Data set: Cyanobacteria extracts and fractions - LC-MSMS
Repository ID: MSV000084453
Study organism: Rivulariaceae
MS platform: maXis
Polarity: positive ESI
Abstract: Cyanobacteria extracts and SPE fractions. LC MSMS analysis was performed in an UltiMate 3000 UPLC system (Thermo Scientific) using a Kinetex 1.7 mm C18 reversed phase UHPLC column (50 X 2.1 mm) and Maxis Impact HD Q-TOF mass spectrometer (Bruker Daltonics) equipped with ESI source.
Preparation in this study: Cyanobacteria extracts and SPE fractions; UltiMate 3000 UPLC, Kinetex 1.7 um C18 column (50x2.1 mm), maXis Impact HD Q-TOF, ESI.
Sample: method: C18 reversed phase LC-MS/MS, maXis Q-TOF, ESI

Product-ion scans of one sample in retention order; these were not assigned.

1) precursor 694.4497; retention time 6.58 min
85.0718|8 89.0298|14 133.0616|8 140.0852|8 150.0673|6 166.0720|5 170.0941|8 177.0910|16 199.1840|9 221.1227|6 257.2336|10 265.1449|6 653.3543|6 691.4348|13 691.5276|13 692.4560|13 692.9339|9 694.4495|999

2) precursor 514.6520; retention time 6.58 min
69.0379|29 128.9253|27 133.0634|39 199.0793|35 201.0539|28 282.2671|25 283.2546|32 300.2824|32 511.3320|31 512.5020|33 512.9794|101 514.6520|999

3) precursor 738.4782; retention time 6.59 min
85.0719|10 89.0293|9 133.0616|14 140.0866|7 141.1411|6 177.0918|8 199.1849|9 200.9331|9 257.2349|6 385.1314|5 644.0041|5 646.8558|6 735.4706|10 735.9695|12 736.5070|6 738.4765|999

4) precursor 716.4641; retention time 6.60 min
85.0711|9 89.0320|14 133.0606|13 150.0666|13 155.0461|9 177.0921|11 199.1856|7 304.8999|6 310.9218|8 353.2570|6 591.3549|6 695.4417|7 713.3938|6 713.4539|8 713.5303|9 713.9069|6 714.4957|12 716.4632|999

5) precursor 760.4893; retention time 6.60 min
117.0626|14 133.0616|16 168.0819|35 177.0928|21 226.9378|15 284.8298|13 309.1620|17 610.8785|15 642.2007|13 694.4498|15 694.9433|13 740.4077|15 744.5504|13 757.4666|13 758.4035|13 758.4843|27 758.6026|17 760.4902|999

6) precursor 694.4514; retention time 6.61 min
89.0313|12 133.0612|45 140.0820|17 177.0927|24 200.9371|12 226.9330|26 298.8884|13 357.1914|13 518.3401|13 691.4805|19 691.5455|16 691.8648|14 692.3574|18 692.4617|27 694.4496|999

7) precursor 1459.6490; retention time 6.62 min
140.0440|24 226.9337|41 327.1365|24 353.2599|26 436.2373|25 495.2232|32 753.3297|49 754.3395|28 901.3804|24 925.4073|41 926.4130|24 1011.4421|44 1012.4512|41 1074.4512|27 1097.4615|29 1098.4713|27 1269.5560|29 1459.6565|999

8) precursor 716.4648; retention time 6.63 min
89.0304|35 155.0473|34 155.0788|34 304.8992|29 438.2454|26 649.2505|28 713.3821|39 713.4568|49 714.3995|32 714.4905|56 716.4609|999

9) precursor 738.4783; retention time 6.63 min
117.0340|43 133.0600|78 140.0771|40 155.0490|37 226.9416|35 298.1400|38 373.1889|57 644.0212|58 705.3060|54 705.8104|53 722.5154|77 735.4713|47 735.5356|46 735.5833|50 735.9495|46 736.4734|71 736.5775|46 738.4794|999

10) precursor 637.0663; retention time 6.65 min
89.0306|33 117.0669|15 133.0625|18 177.0940|19 199.1898|17 226.9344|12 353.2578|13 355.1720|13 600.5204|12 606.9025|13 613.3252|13 634.1420|15 634.7404|23 635.0496|19 635.1370|15 635.3795|39 635.5007|18 637.0641|999

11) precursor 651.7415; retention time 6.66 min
82.9154|17 144.0526|23 177.0949|22 388.1570|19 462.2876|19 474.3862|19 607.3807|58 607.7109|41 608.3815|20 613.0419|21 622.5931|17 633.0225|17 649.4225|73 649.7360|19 649.9257|18 650.0762|19 651.7411|999

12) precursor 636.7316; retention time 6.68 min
71.0536|21 89.0310|17 133.0611|45 226.9354|17 366.8671|18 503.2438|18 522.8206|17 574.8214|18 593.0273|28 633.1537|25 633.4587|30 633.5071|19 634.1534|23 634.4626|34 634.7280|39 635.0546|29 635.1400|21 636.7308|999

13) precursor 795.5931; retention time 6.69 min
70.0338|13 116.0463|36 150.0726|14 380.3093|29 400.2752|15 402.2940|263 403.2973|71 420.3016|16 461.3702|46 462.3784|34 734.5046|21 736.5156|13 777.5804|18 792.6198|34 793.5090|12 793.5735|105 793.6312|93 795.5905|999

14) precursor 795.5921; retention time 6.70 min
81.0402|12 116.0445|70 117.0442|11 121.0783|17 287.2232|10 402.2947|260 403.2983|93 404.2984|16 457.3985|13 461.3696|82 462.3718|54 493.3555|12 734.4968|16 777.5878|15 792.6318|23 793.5720|57 793.6371|38 795.5920|999

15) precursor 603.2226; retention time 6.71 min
102.0407|23 456.2238|32 472.2216|40 482.2064|18 483.2021|22 498.2046|23 499.2120|52 500.2132|66 516.2149|27 526.1957|20 527.2061|32 543.1964|27 544.2016|27 557.2155|22 558.2131|22 559.2341|36 601.4778|16 603.2239|999

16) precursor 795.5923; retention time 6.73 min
95.0576|7 114.0291|7 116.0443|46 163.1267|7 175.1242|12 380.3119|11 381.3112|8 402.2938|275 403.2969|59 404.2974|10 457.3978|19 461.3697|106 462.3699|28 658.4988|8 792.6085|15 793.5741|29 793.6334|33 795.5925|999

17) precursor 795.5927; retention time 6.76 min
107.0590|10 116.0441|34 121.0758|13 163.1301|9 358.3041|11 402.2928|307 403.2981|78 404.2986|18 461.3680|131 462.3721|32 734.4987|16 736.5150|9 777.5814|21 778.5867|13 792.5629|21 792.6257|18 793.5815|40 795.5931|999

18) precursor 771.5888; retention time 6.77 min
116.0460|53 158.9433|40 175.1254|25 378.2905|33 380.3071|267 381.3139|108 436.2300|26 437.1771|22 437.3606|36 439.3844|130 440.3854|29 648.4930|30 753.5730|56 754.5743|49 755.6033|58 756.6041|26 769.5884|58 771.5934|999

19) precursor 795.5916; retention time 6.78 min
95.0549|14 116.0437|104 158.9411|20 402.2941|284 403.2925|103 404.3009|29 457.3934|16 461.3699|130 462.3745|43 734.5042|14 735.5186|15 774.5576|39 777.5972|16 778.5818|20 779.5982|15 792.5703|129 793.5710|116 795.5923|999

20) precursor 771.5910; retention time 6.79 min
95.0574|24 265.2393|18 378.3012|36 380.3094|206 381.3112|96 382.3148|20 402.2828|20 437.3680|31 439.3803|93 440.3887|27 440.8663|18 687.5344|40 753.5829|119 754.5823|24 755.5936|30 768.5240|20 769.5812|62 771.5928|999

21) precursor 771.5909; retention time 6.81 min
90.9482|33 116.0439|57 200.9346|28 226.9329|27 265.2417|25 297.1765|26 336.3235|23 378.2940|37 379.3083|25 380.3080|274 381.3119|87 439.3822|101 498.8384|26 753.5789|47 756.5988|25 768.5760|27 769.5727|78 771.5925|999

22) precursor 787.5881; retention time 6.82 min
94.9052|32 116.0456|95 184.8719|43 200.9342|61 226.9324|33 310.9173|54 336.3169|33 380.3094|293 381.3075|60 394.8738|40 439.3877|214 440.3889|35 451.6642|36 460.4077|32 784.2003|33 784.5078|42 785.5785|96 787.5865|999

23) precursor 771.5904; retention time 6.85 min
283.1892|52 378.2953|74 380.3112|332 381.3093|140 439.3882|120 440.3818|58 441.3913|47 482.8634|50 653.3499|70 753.5822|82 755.5699|57 768.4980|51 768.5544|88 769.5834|327 771.5922|999

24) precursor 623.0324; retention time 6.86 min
269.9250|39 289.9317|48 290.9174|42 331.9452|106 351.9503|82 393.9635|168 413.9695|114 415.9648|113 455.9832|152 457.9801|49 475.9897|200 477.9849|327 478.9835|38 540.0043|889 541.0064|118 558.0134|267 559.0200|45 623.0325|999

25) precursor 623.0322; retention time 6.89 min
289.9321|58 290.9158|51 331.9435|109 351.9513|67 353.9456|40 373.9564|43 393.9644|213 413.9700|114 415.9664|122 455.9824|158 457.9790|56 475.9886|188 477.9856|324 540.0040|901 541.0063|94 558.0142|281 559.0180|42 623.0319|999

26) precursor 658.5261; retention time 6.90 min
90.9498|22 100.0833|12 132.0784|12 339.1835|22 402.2792|12 474.3780|13 658.5262|999

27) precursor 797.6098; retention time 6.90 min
116.0452|74 140.0467|43 402.2939|359 403.2992|79 434.2860|37 461.3712|63 462.3661|28 493.3539|40 493.3918|36 641.3572|34 690.9079|31 742.4974|41 770.5531|54 794.5878|40 795.5880|430 797.6078|999

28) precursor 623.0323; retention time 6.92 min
125.9668|38 289.9307|63 331.9439|89 351.9515|68 353.9461|47 393.9637|180 413.9713|128 415.9669|110 455.9822|149 457.9794|43 475.9894|207 477.9850|317 540.0043|818 541.0087|71 558.0153|277 559.0208|36 623.0320|999

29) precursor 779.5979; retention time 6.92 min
116.0445|59 350.9217|38 400.2797|92 401.2784|22 402.2921|199 403.2973|85 427.8414|31 429.8446|156 430.8519|22 431.8454|68 433.8583|40 461.3710|59 462.3726|37 761.5886|218 762.5951|94 763.6033|51 777.5914|28 779.5974|999

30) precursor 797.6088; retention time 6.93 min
116.0438|63 121.0782|34 201.1077|42 330.9028|37 402.2924|164 404.2937|45 434.2863|56 437.1888|34 493.3571|39 724.4937|43 742.5068|122 743.5118|38 753.8542|38 770.5296|44 794.5091|38 794.5720|87 795.5770|203 797.6074|999

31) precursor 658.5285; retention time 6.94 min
262.9068|51 339.1914|57 517.3949|45 656.4716|139 658.5272|999

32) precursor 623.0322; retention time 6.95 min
289.9315|57 331.9432|109 351.9527|69 393.9634|177 413.9703|137 415.9660|121 455.9829|158 457.9812|59 475.9880|172 477.9850|325 540.0042|842 541.0078|93 558.0150|280 623.0320|999

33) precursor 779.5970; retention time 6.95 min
145.0799|31 150.0675|30 157.0619|38 400.2818|184 401.2766|72 402.2979|132 403.2944|32 427.8482|71 429.8407|156 430.8451|43 431.8445|157 433.8472|71 461.3722|60 477.3639|32 761.5819|177 762.5904|179 777.5833|75 779.5986|999

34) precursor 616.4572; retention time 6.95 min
289.9317|34 331.9490|71 333.9449|27 346.2223|31 353.9452|34 373.9586|29 393.9674|135 415.9632|45 455.9857|77 457.9864|42 475.9926|109 477.9843|112 540.0050|284 558.0179|159 598.4449|266 599.4465|140 600.4589|33 616.4556|999

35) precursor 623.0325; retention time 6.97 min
269.9231|43 289.9319|49 329.9476|38 331.9445|110 351.9507|79 353.9456|42 373.9563|42 393.9641|230 413.9716|119 415.9657|132 455.9821|165 457.9776|56 475.9886|176 477.9857|362 540.0041|842 541.0065|110 558.0144|287 623.0322|999

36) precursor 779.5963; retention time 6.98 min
116.0440|90 200.9338|55 226.9304|50 267.1512|50 304.9112|58 350.9207|41 352.9182|84 400.2781|108 402.2943|253 403.2926|71 427.8397|87 429.8424|154 431.8431|115 461.3750|71 761.5949|120 762.5972|114 777.5800|138 779.5980|999

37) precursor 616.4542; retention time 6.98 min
290.9145|113 311.9350|100 331.9418|92 351.9531|125 393.9618|281 395.9602|110 413.9747|164 415.9695|131 455.9917|177 457.9820|84 472.2245|288 475.9946|299 477.9886|381 540.0049|999 558.0150|389 598.4423|151 614.4500|88 616.4578|621

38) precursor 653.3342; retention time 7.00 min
465.2206|29 479.2397|62 520.1862|35 521.1911|23 537.2411|24 551.2659|273 552.2726|347 553.2708|105 565.2827|52 566.2884|40 568.2983|31 579.2595|36 580.2642|32 593.2969|42 611.2892|241 612.2305|20 612.2868|126 653.3339|999

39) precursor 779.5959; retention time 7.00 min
140.0507|40 157.0614|77 159.0987|35 226.9332|38 304.8947|53 400.2738|58 402.2994|359 403.3011|116 429.8436|108 431.8413|140 461.3765|77 462.3853|37 761.5792|136 762.5883|133 763.5988|58 776.5518|70 777.5778|81 779.5999|999

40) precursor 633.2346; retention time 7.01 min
158.9427|96 226.9359|67 294.8714|53 498.2024|984 499.2052|516 500.2177|561 501.2230|223 502.2224|73 529.2195|49 530.2237|45 531.2336|74 542.1882|56 574.2219|121 576.2391|145 626.2442|43 630.4833|43 631.4456|39 633.2314|999

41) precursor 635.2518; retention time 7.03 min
216.9054|43 236.9021|38 278.8794|48 440.2688|41 498.2026|509 499.2031|256 500.2167|999 501.2206|366 502.2288|61 531.2397|87 532.2468|63 574.2288|132 575.2302|70 576.2363|94 633.1443|84 633.2355|454 633.4505|78 635.2529|685

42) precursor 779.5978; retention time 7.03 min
184.8632|50 226.9383|59 372.8908|54 400.2797|51 402.2953|147 416.2723|37 429.8412|180 431.8379|135 461.3626|60 462.3734|56 746.5200|34 761.5904|150 762.5816|162 777.5788|222 779.5950|999

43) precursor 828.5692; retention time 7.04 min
116.0451|47 158.9445|50 168.0798|38 184.0512|38 216.9235|52 352.9053|33 380.3122|34 700.2668|55 796.5444|58 797.5505|58 825.4820|32 825.5913|71 826.0242|34 826.5908|51 828.5682|999

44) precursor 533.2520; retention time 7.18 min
73.0147|66 207.0157|89 223.0469|400 225.0264|387 250.1643|57 266.9854|250 281.0371|88 284.9976|582 285.9963|55 299.0491|426 300.0465|65 355.0610|999 356.0616|78 359.0207|46 371.0919|112 447.2162|69 507.2706|75 533.2526|728

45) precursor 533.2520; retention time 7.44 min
158.9411|33 200.9353|82 252.8658|33 262.9091|72 355.0634|54 505.2553|145 531.4003|35 533.2546|999

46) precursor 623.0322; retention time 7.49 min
125.9663|40 269.9243|42 289.9317|55 331.9438|91 351.9521|80 353.9455|49 393.9646|197 395.9583|41 413.9720|115 415.9652|101 455.9827|160 457.9799|63 475.9893|201 477.9852|344 540.0039|943 541.0065|102 558.0145|297 623.0319|999

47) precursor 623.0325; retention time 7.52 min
269.9248|42 289.9303|50 291.9259|45 331.9446|104 333.9386|44 351.9507|75 393.9631|200 395.9613|41 413.9693|128 415.9662|114 455.9836|173 457.9794|58 475.9900|222 477.9850|362 540.0038|910 541.0062|112 558.0158|289 623.0321|999

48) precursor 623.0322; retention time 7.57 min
125.9660|39 269.9235|39 289.9294|56 331.9434|100 351.9501|64 353.9452|51 393.9636|178 413.9716|118 415.9655|101 455.9836|148 457.9801|61 475.9895|196 477.9848|323 478.9814|40 540.0036|890 541.0059|87 558.0161|292 623.0317|999

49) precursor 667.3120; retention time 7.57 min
184.8675|80 200.9341|132 465.2187|113 480.2518|160 481.2493|97 545.2135|128 549.2548|187 550.2512|89 565.2440|999 566.2442|391 567.2623|80 580.1878|129 580.2672|299 581.2698|350 582.2805|100 622.0278|297 635.2948|129 667.3132|895

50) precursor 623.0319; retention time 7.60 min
287.9363|37 289.9322|65 331.9429|87 351.9511|74 353.9465|40 393.9631|214 395.9618|36 413.9700|122 415.9661|114 455.9840|179 457.9790|66 475.9891|187 477.9860|332 478.9833|47 540.0037|909 541.0075|88 558.0143|263 623.0317|999

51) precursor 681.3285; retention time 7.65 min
503.2460|69 504.2493|23 507.2738|19 521.2537|62 547.2291|41 565.2432|999 566.2462|437 567.2463|75 579.2791|27 581.2714|21 587.2675|22 607.2546|148 608.2575|50 609.2670|24 622.3067|48 623.3087|21 647.2897|31 681.3298|481

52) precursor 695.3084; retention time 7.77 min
284.8020|120 479.2051|124 494.2378|130 517.2172|458 518.2296|156 561.2139|143 577.2796|999 578.2806|503 579.2248|197 603.2660|186 608.3005|145 621.2648|264 622.2585|146 635.2866|256 637.3041|124 663.2802|889 664.2892|351 695.3085|759

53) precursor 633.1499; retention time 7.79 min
158.9432|6 184.8670|8 223.0467|6 225.0419|7 284.9976|11 286.9953|7 299.0507|5 301.0438|8 355.0653|8 357.0587|15 633.1506|999

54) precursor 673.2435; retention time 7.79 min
499.1851|255 500.1872|88 501.1840|81 514.2103|173 516.2120|63 537.2004|82 555.2159|70 599.2044|999 600.2062|437 601.2034|399 602.2102|135 614.2286|472 615.2331|173 616.2291|173 641.2145|260 642.2211|91 643.2159|89 673.2440|919

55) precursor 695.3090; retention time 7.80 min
494.2270|128 517.2189|177 518.2252|216 535.2324|204 577.2777|520 578.2842|169 603.2562|107 621.2338|103 621.2699|177 628.2245|150 634.1468|101 635.1487|141 635.2863|161 663.2038|233 663.2831|999 664.2842|489 665.2870|117 695.3069|363

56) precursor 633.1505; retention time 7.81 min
223.0476|12 224.0488|6 225.0354|6 284.9964|6 286.9974|8 299.0497|8 301.0479|7 355.0616|13 356.0631|10 357.0585|22 358.0583|6 361.0174|7 633.1506|999

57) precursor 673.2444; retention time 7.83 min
184.8744|94 346.7832|84 446.7156|78 499.1832|124 500.1918|182 514.2132|179 537.2185|80 599.2056|999 600.2120|395 601.2032|366 602.2087|166 614.2261|317 615.2333|160 616.2244|190 641.2164|130 642.2208|89 643.2137|91 673.2444|912

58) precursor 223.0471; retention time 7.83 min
73.0163|66 91.0285|54 95.0569|38 150.0423|38 162.9499|34 169.0128|52 189.0093|36 190.9818|781 191.9818|111 192.9808|111 196.9555|57 207.0145|485 208.0148|127 208.9931|999 209.0334|38 209.9933|92 210.9939|45 214.9710|37

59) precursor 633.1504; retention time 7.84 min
184.8709|17 185.8755|6 223.0494|15 225.0432|7 226.8597|6 284.8047|6 299.0542|8 355.0599|9 356.0648|10 357.0618|12 358.0599|8 359.0559|8 361.0209|7 431.0778|8 633.1493|999

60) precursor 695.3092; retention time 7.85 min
184.8691|95 517.2185|130 535.2360|67 561.2103|80 562.2103|70 577.2794|497 578.2847|111 603.2565|173 604.2604|131 621.2339|62 621.2806|70 622.2333|86 635.2825|182 636.2955|124 663.2814|999 664.2843|450 665.2983|63 695.3100|80

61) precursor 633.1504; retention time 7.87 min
90.9461|15 132.9617|20 162.8845|18 184.8687|35 200.9346|15 226.8606|16 226.9363|15 242.8297|12 346.7758|11 357.0536|19 358.0652|14 447.7106|12 498.2060|12 633.1501|999

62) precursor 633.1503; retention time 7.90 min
158.9420|52 184.8701|59 226.8594|39 282.8050|35 284.7989|44 294.8538|39 357.0498|22 447.7127|23 497.2138|26 631.1694|33 631.4095|28 633.1508|999

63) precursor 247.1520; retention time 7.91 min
107.0333|122 124.0619|999 125.0695|83 148.0667|197 190.0746|55 221.1290|82

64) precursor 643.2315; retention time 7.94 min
80.9164|56 170.9860|69 184.8696|184 200.9363|137 226.9368|64 280.2521|66 284.7969|107 323.1024|65 346.7833|170 392.3083|57 500.4776|85 502.4797|83 511.1786|60 518.4910|58 584.2198|320 585.2233|283 586.2131|476 643.2302|999

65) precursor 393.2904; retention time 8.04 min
149.0011|999 150.0044|117 158.9387|24 167.0155|39 168.0175|30 184.8665|61 224.8617|24 346.7901|25 393.2912|205

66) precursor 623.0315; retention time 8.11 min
289.9302|54 311.9369|37 331.9433|107 351.9496|85 353.9459|46 373.9548|39 393.9636|204 413.9698|120 415.9661|115 455.9816|183 457.9808|63 475.9893|197 477.9858|367 478.9834|42 540.0037|862 541.0046|108 558.0149|309 623.0316|999

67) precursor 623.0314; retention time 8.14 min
289.9306|67 291.9256|58 329.9485|49 331.9435|110 333.9397|38 351.9512|89 393.9624|196 413.9696|137 415.9661|127 455.9829|177 457.9803|56 475.9886|235 477.9859|300 540.0040|904 541.0064|116 558.0154|293 559.0194|37 623.0313|999

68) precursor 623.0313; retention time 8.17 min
269.9243|57 289.9326|56 331.9435|120 351.9512|77 353.9475|60 393.9642|190 395.9580|52 413.9692|130 415.9647|129 455.9820|214 457.9795|75 475.9894|207 477.9842|350 478.9840|51 540.0038|999 541.0050|108 558.0135|348 623.0317|976

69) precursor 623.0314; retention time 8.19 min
289.9294|42 291.9261|42 331.9425|102 351.9531|56 353.9474|43 393.9636|200 395.9597|45 413.9689|122 415.9672|130 455.9825|168 457.9796|51 475.9884|192 477.9840|332 478.9829|46 540.0032|872 541.0042|101 558.0150|270 623.0314|999

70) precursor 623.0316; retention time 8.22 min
125.9664|38 289.9298|64 291.9284|39 331.9440|97 351.9512|71 373.9550|48 393.9648|201 395.9596|40 413.9696|101 415.9653|124 455.9827|180 457.9779|47 475.9892|224 477.9851|284 540.0037|814 541.0062|86 558.0161|276 623.0314|999

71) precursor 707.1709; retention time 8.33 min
158.9421|9 184.8723|13 200.9352|9 208.9952|5 223.0452|7 225.0262|8 284.8004|18 284.9975|9 299.0664|6 346.7788|7 355.0612|13 356.0593|23 357.0566|21 358.0612|8 359.0218|10 360.0223|9 373.1097|6 707.1713|999

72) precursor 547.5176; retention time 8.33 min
95.0570|11 163.1250|12 184.8701|16 210.1676|999 211.1712|142 226.8593|12 227.1948|280 228.1979|55 252.8636|15 512.4791|11 513.4739|17 530.4916|45 531.5000|43 547.5160|30

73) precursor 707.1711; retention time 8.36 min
223.0463|11 225.0417|7 284.9969|7 299.0509|13 300.0493|6 301.0490|11 341.0081|5 355.0607|16 356.0620|15 357.0595|28 358.0609|8 359.0204|7 361.0165|11 373.0903|8 431.0802|8 707.1709|999

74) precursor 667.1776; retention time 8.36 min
147.0430|82 149.0215|185 167.0346|200 221.0678|129 225.0264|266 239.0790|254 284.9966|171 299.0503|159 341.0075|404 342.0070|132 343.0035|82 355.0612|308 356.0601|90 359.0196|999 360.0201|350 361.0172|171 429.0830|248 430.0829|100
